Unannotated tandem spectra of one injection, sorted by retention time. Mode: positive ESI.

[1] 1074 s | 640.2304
         m/z    intensità
     91.0437            1
    184.0481            1
    237.0793          100
    311.0993           11
    519.1380            5
    640.2302           32

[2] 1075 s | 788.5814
         m/z    intensità
     59.0613            5
     71.0251            6
     71.0283           46
     71.0319            6
     87.0926           21
     88.0763          100
    184.0741           22
    359.1683            5
    441.3201            5
    603.5328           40
    711.3428            4
    723.4277            7
    772.0773            6
    788.5900           95

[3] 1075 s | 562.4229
         m/z    intensità
     59.0614            9
     60.0817            8
    253.0982            5
    305.9048            4
    337.2567            5
    377.7407            5
    464.4464           38
    544.4128          100

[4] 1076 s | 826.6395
         m/z    intensità
    184.0736            7
    325.0917           25
    326.0956           12
    437.2163           16
    438.2206           17
    455.2299            6
    456.2307            7
    550.3491            5
    567.3536           14
    568.3570           28
    679.4780           21
    680.4822          100
    792.6069           12
    810.6186           29

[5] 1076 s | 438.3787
         m/z    intensità
    239.1490          100
    347.2515            2
    421.2705            3
    421.3527           48
    438.3808           28

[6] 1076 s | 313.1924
         m/z    intensità
     57.9980            5
    124.1485            6
    215.0837          100
    271.1460           26
    271.2276           35

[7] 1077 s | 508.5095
         m/z    intensità
    392.3800            4
    408.3854            4
    410.3900           29
    455.4607           34
    473.4725           43
    488.3485            3
    490.2845            5
    490.3565          100
    490.5002            4
    508.5085           15

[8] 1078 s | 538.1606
         m/z    intensità
     58.9689            1
     60.9510            1
    262.7788            2
    299.0607            5
    300.0640            1
    301.0604            5
    389.7381            2
    505.1073           14
    521.1368           32
    538.1644          100

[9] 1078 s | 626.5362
         m/z    intensità
     72.9218            9
    272.8499            8
    367.2495           58
    371.1011           29
    389.2072           10
    405.1998            9
    423.3098           37
    479.3737          100
    528.5164           10
    533.0751            9
    535.4329           12
    609.5085           79

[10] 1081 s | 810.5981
         m/z    intensità
    184.0734           21
    307.0836           11
    325.0916           71
    326.0959           42
    381.1557           44
    382.1586           22
    437.2174           40
    438.2215           37
    455.2297           29
    456.2342           28
    567.3535           43
    568.3569           65
    680.4819           41
    810.6091          100

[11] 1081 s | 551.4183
         m/z    intensità
     63.0727            2
     71.0449            8
     71.0491           28
    125.1615            2
    154.0292            3
    408.3837           27
    488.3505          100
    506.3613           94
    545.1832            3

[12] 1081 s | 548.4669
         m/z    intensità
    106.1311            2
    167.0712            3
    419.3529           30
    475.4151          100
    531.4733            8
    548.4622           77

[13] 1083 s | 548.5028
         m/z    intensità
     94.8872            3
    140.8155            2
    160.8423            2
    218.1946            2
    394.7346            3
    419.3511           31
    421.7605            3
    448.2210            3
    475.4151          100
    526.6500            3
    531.4738           11

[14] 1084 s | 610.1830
         m/z    intensità
     57.0402            1
    108.8585            2
    161.8498            1
    271.8213            2
    275.2694            2
    276.2583            2
    355.0706           12
    367.2470            3
    368.2523            2
    606.0290            2
    610.1848          100

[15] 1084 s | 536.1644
         m/z    intensità
    160.8694            1
    281.0529            2
    299.0613            9
    431.1575            1
    489.3275            1
    503.1086           13
    519.1395           29
    536.1659          100

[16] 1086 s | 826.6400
         m/z    intensità
    325.0920           12
    381.1542           40
    382.1578           25
    438.2193           12
    494.2835           13
    512.2913           11
    567.3535           49
    568.3569           92
    623.4153           29
    624.4196           80
    679.4811           19
    680.4821          100
    736.5447           53
    810.6180           58

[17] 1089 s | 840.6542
         m/z    intensità
    279.0846            3
    297.0970           10
    409.2222           23
    469.2455            2
    521.3480           19
    539.3585            1
    581.3687           14
    651.4834          100
    693.4937           10
    763.6126            4
    823.6298           19
    840.6616            9

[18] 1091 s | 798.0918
         m/z    intensità
     65.9800            2
    133.1784            2
    166.9558            2
    184.0737           27
    204.1855            2
    230.8602            2
    293.7488            2
    317.0305            2
    407.1750            2
    472.2512            2
    508.3814            2
    783.9540            2
    786.6018          100
    787.6042           45

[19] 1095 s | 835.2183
         m/z    intensità
    184.0735            3
    239.0955            7
    624.0367            9
    698.0611           13
    711.1124            6
    712.1125           40
    727.1421            8
    728.1451           66
    746.1525            3
    786.1282           17
    800.1848           38
    802.1583            9
    818.1960          100
    835.2194           10

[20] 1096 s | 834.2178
         m/z    intensità
    221.0847            5
    239.0952           11
    489.0574            3
    549.0236            2
    623.0416           12
    697.0602           16
    711.1122           58
    727.1438           72
    745.1580            3
    785.1311           15
    799.1842           37
    801.1627           11
    817.1945          100
    834.2237            8

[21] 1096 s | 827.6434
         m/z    intensità
     70.9608           10
     70.9648            9
    325.0914           10
    381.1560           14
    437.2190           10
    455.2273           14
    456.2329            9
    567.3536           32
    568.3574           71
    624.4174           23
    679.4799           17
    680.4821          100
    736.5442           20
    810.6146           15

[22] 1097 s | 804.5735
         m/z    intensità
    104.0711           45
    105.0747            7
    184.0733           21
    237.0790           14
    238.0828            2
    239.0795            2
    603.5380           14
    604.5410           21
    605.5416          100
    707.1465            2
    723.6909            2
    746.5792            1
    757.2155            2
    797.5551            7

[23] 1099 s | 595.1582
         m/z    intensità
     72.0574           13
    221.0856            3
    239.0961            5
    355.0700           55
    356.0702           32
    357.0678          100
    373.0992            5
    375.0820            6
    448.3126            3
    545.7651            3
    579.1238            5

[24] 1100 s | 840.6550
         m/z    intensità
    184.0738            3
    297.0972           25
    409.2226           32
    521.3471           11
    539.3578           12
    580.4150            2
    581.3605            4
    633.4722            2
    651.4838          100
    693.4927            3
    763.6097           42
    823.1889            2
    823.6323           10
    840.6606           18

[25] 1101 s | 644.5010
         m/z    intensità
    141.8874            1
    149.9793            1
    150.8524            1
    360.9613            1
    526.7548            1
    528.5126            1
    546.5241           32
    626.4913          100
    644.4991           22

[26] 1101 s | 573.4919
         m/z    intensità
     70.9990           57
     93.9917            4
    307.6939            5
    355.2845           19
    356.2886           26
    383.3167           36
    384.3194          100
    412.3493           19
    491.9467            5
    573.4911           96

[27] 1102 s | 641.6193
         m/z    intensità
     86.0970            3
    103.0870            2
    104.1075          100
    162.2023            2
    322.7542            2
    520.5092           59
    538.5200           29
    601.1494            2

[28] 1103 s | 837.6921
         m/z    intensità
    184.0738            5
    336.1442           26
    354.1548           11
    448.2680            7
    466.2803           38
    578.4057          100
    690.5308           50
    708.5394            2
    820.6673           31
    837.6940           24

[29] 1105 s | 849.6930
         m/z    intensità
     71.0749            3
     71.0794            4
    184.0739            3
    348.1436           27
    366.1551           11
    460.2675            6
    478.2802           38
    590.4054          100
    702.5310           49
    832.6677           36
    849.6895           24

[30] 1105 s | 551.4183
         m/z    intensità
     71.0071           55
     71.0113           10
    114.0843            5
    139.0032            5
    239.0959            9
    370.1227           10
    408.3848           36
    430.2167            5
    444.1380            6
    458.6877            6
    488.3502          100
    506.3608           76
    526.2638            5
    534.1914            8

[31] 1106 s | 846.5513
         m/z    intensità
     71.0336           23
    184.0735          100
    185.0772            2
    603.5397            4
    674.4360           10
    720.4442            2
    722.3893            3
    723.5631            3
    723.6791            3
    760.5732            3
    794.5334            4
    810.5244            5
    812.5424            9
    828.5397           24

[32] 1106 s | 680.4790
         m/z    intensità
     59.9397            2
    320.2194            2
    381.1539           10
    382.1570           11
    439.1084            2
    568.3560            3
    607.3782            3
    624.3879           12
    663.4554          100

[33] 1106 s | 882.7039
         m/z    intensità
     74.0974           11
     96.9615            2
    184.0740           11
    186.9781            2
    229.1457            2
    229.1703            2
    268.7888            2
    329.0951            2
    689.3245            2
    723.6358            3
    723.7521            3
    882.7079          100

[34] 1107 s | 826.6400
         m/z    intensità
     70.9751           18
    381.1546           21
    382.1592           14
    494.2849           10
    511.2924           14
    512.2941           20
    567.3530           35
    568.3570           63
    623.4171           22
    624.4188           61
    679.4793           26
    680.4827          100
    736.5448           74
    810.6179           30

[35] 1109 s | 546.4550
         m/z    intensità
    126.9916            1
    143.0354            1
    255.1295            1
    279.2422            1
    315.6889            1
    329.2162            2
    347.2238            1
    437.7756            1
    442.6986            1
    515.4135           17
    546.4542          100

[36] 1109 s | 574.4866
         m/z    intensità
     59.0613           14
     60.0566            4
     60.0817          100
    574.4869           36

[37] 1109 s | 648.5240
         m/z    intensità
     74.0608           13
    116.1074          100
    134.1178           46

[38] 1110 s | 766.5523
         m/z    intensità
     86.0971            3
    104.1075          100
    105.1113           11
    153.0580            2
    184.0736            5
    239.8003            3
    262.2344            2
    268.7725            2
    373.8923            3
    390.4312            3
    399.4275            2
    670.5457            3
    676.1345            3
    723.6591            4

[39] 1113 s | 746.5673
         m/z    intensità
     72.0853            1
     83.0611            8
     84.0645            1
    184.0736           10
    185.0777            1
    521.8505            1
    570.1956            1
    603.5350           19
    605.5416            3
    631.5671           30
    682.2537            1
    723.4926            1
    729.5364            2
    746.5724          100

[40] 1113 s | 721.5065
         m/z    intensità
     58.0660            3
     59.0613          100
    421.2637            2
    604.5378           17
    605.5416            3
    606.5457           95
    704.5231            8
    721.5068           67

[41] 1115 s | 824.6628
         m/z    intensità
    162.1490           20
    184.0739            6
    297.0971           10
    340.1394            9
    452.2651           19
    453.2679           22
    564.3898           27
    565.3935           53
    610.4690           50
    652.4889            8
    677.5199           25
    694.5262           17
    807.6537           15
    824.6650          100

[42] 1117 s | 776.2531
         m/z    intensità
     70.0660            6
     76.0765            4
    113.1079            4
    184.0737            5
    239.0944            7
    385.2748            4
    392.2933            5
    565.0770            8
    651.1493            7
    652.1462           13
    653.1443          100
    667.1731            6
    668.1754            9
    669.1759           93

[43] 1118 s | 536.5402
         m/z    intensità
     70.9673           34
    249.7700            2
    281.0541            8
    299.0622           36
    434.9397            3
    444.1879            3
    458.5476            3
    483.4931           72
    501.5033          100
    503.1088           38
    518.4948            4
    519.1396           62
    519.4167           14
    535.0361            3

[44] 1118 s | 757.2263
         m/z    intensità
    221.0846           17
    239.0949           38
    295.1024            5
    299.0627            5
    313.1130            2
    325.2020            4
    355.0705           13
    415.0368            2
    429.0883           12
    489.0564           17
    563.0743           20
    567.4603            6
    651.1460          100
    667.1754           22

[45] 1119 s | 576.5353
         m/z    intensità
     71.0447           19
     71.0491           24
     80.9209            3
    121.0593            4
    224.2086            4
    396.4496            4
    531.4059           18
    576.5396          100

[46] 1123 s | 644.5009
         m/z    intensità
    160.0959            1
    387.2095            1
    528.5170            2
    546.5257           36
    591.3091            2
    626.4916          100
    640.2026            1

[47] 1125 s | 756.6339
         m/z    intensità
     53.9554            6
     71.0239           54
     71.0285           32
    110.8510            7
    262.9024            9
    325.2011           45
    437.3307            8
    455.3368           31
    561.6934            8
    567.4615          100
    679.5859           75
    756.6362           15

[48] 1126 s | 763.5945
         m/z    intensità
    101.0714            3
    184.0748           10
    185.0780            2
    297.0967           21
    409.2215            8
    521.3478            8
    539.3627            6
    577.8702            1
    578.5269            5
    604.5436            4
    651.4856           11
    723.6207            1
    728.0918            1
    763.5970          100

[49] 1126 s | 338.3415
         m/z    intensità
    116.9972            6
    118.8474            7
    178.0284            8
    338.3412          100

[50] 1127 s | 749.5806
         m/z    intensità
     71.0787           17
     71.0831           28
     81.0404            3
     87.0924          100
    187.8541            4
    207.1675            4
    310.3570            5
    351.9662            4
    580.2518            6
    749.5768           80

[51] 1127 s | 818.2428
         m/z    intensità
     70.9659            4
     70.9692           26
    294.9724            2
    371.1013            3
    429.0884            2
    503.1119            4
    633.5817           26
    697.0602            8
    711.1677          100
    723.6571            3
    729.1743            4
    755.1722           27
    785.1534           12
    801.2196           43

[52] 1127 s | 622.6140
         m/z    intensità
     86.0973           10
    104.1075          100
    356.9238            2
    501.4987            2

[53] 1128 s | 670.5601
         m/z    intensità
     89.9118            6
    314.8641            7
    355.0709           14
    397.2935           13
    425.3265           33
    492.7222            8
    523.4741           46
    670.5632          100

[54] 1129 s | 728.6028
         m/z    intensità
     72.9928           12
    184.0744           10
    323.9333            5
    339.2896           75
    355.0182            6
    390.2763          100
    462.3005            9
    535.7787            6
    553.3432            6
    587.5390           41
    723.7242            7
    723.8395            8
    724.0698            6
    725.3076            6

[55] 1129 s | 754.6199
         m/z    intensità
    122.1620            5
    183.8301            5
    383.2091           11
    495.3306          100
    607.4592           46
    723.8678            8
    737.5878           37

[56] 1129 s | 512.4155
         m/z    intensità
     53.0274            2
     96.9902            2
    327.2014           28
    495.3918           14
    512.4158          100

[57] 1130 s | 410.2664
         m/z    intensità
     71.0157           15
     71.0199           45
     98.9212            4
    131.9651            4
    139.1616            4
    230.2808            5
    393.2398          100

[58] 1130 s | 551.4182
         m/z    intensità
    109.9235            5
    239.0974            7
    248.1633            6
    268.0349            6
    274.7865            6
    274.8275            5
    385.7673            6
    408.3849           30
    412.7282            6
    472.4750            6
    488.3515           96
    495.2653           55
    506.3610          100

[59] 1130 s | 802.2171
         m/z    intensità
    184.0741            7
    476.4881            2
    514.2530            2
    609.9901            2
    624.0399            2
    698.0585            3
    711.1663           15
    712.1695          100
    723.6801            3
    730.1750            6
    756.1788           16
    774.1832            2
    786.1795            9
    802.2241           12

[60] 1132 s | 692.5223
         m/z    intensità
     71.1021            3
     71.1054           14
     87.0591            1
    199.8689            1
    209.0518            1
    309.2555            1
    393.2360            1
    412.9173            2
    424.7654            1
    519.1633            1
    552.0795            1
    577.5195          100
    675.4950            2
    692.5295            2

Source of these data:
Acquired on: Q Exactive
Material: lipid standard mix
Run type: standard
Dataset: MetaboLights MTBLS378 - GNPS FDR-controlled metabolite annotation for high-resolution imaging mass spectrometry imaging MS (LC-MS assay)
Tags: GNPS Metabolomics MetaboLights
